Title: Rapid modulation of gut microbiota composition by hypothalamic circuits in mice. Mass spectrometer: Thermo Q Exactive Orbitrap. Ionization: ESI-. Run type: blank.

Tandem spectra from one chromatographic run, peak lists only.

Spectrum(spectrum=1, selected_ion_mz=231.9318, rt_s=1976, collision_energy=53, moz=[61.9883, 91.9912, 99.9268, 146.9674, 147.0820, 170.9056], rel_int=[100, 4, 14, 4, 2, 2])

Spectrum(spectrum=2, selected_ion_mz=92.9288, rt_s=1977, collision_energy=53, moz=[64.0067, 65.0145, 65.9985, 66.0098, 77.8765, 92.9289], rel_int=[25, 100, 35, 21, 10, 21])

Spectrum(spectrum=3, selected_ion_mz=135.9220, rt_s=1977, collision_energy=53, moz=[61.9883, 82.9249, 90.0313, 91.9910, 100.9268], rel_int=[100, 6, 6, 10, 7])

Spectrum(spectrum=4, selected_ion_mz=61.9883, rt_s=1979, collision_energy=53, moz=[61.9883], rel_int=[100])

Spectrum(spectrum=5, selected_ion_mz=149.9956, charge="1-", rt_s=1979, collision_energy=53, moz=[73.8864, 91.9891, 91.9939, 106.0060, 109.0545, 149.9958], rel_int=[11, 19, 20, 56, 13, 100])

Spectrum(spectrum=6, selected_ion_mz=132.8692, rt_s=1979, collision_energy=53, moz=[62.8846, 68.9958, 91.9886, 106.9566, 112.9872, 115.9222, 132.8693], rel_int=[3, 99, 4, 3, 17, 9, 100])

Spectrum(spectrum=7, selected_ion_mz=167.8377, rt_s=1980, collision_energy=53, moz=[53.7178, 55.1189, 65.7010, 67.7642, 79.1450, 82.4126, 112.5304, 132.8691, 152.9965], rel_int=[6, 6, 6, 6, 6, 7, 7, 100, 7])

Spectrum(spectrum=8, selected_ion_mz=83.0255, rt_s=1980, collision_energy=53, moz=[62.9446, 65.1478, 79.8232, 83.0256], rel_int=[5, 5, 5, 100])

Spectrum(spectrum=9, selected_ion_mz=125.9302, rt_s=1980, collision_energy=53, moz=[61.9882, 65.9987, 120.0639, 125.9302], rel_int=[17, 21, 16, 100])

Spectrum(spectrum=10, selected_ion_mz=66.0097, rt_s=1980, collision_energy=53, moz=[66.0098], rel_int=[100])

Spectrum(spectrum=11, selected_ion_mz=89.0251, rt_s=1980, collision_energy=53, moz=[51.1972, 58.4843, 70.3852, 73.4612, 73.5754, 89.0250], rel_int=[13, 13, 15, 15, 14, 100])

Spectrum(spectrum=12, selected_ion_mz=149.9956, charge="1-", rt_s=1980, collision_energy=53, moz=[91.9897, 91.9949, 92.0946, 130.1490], rel_int=[77, 100, 79, 88])
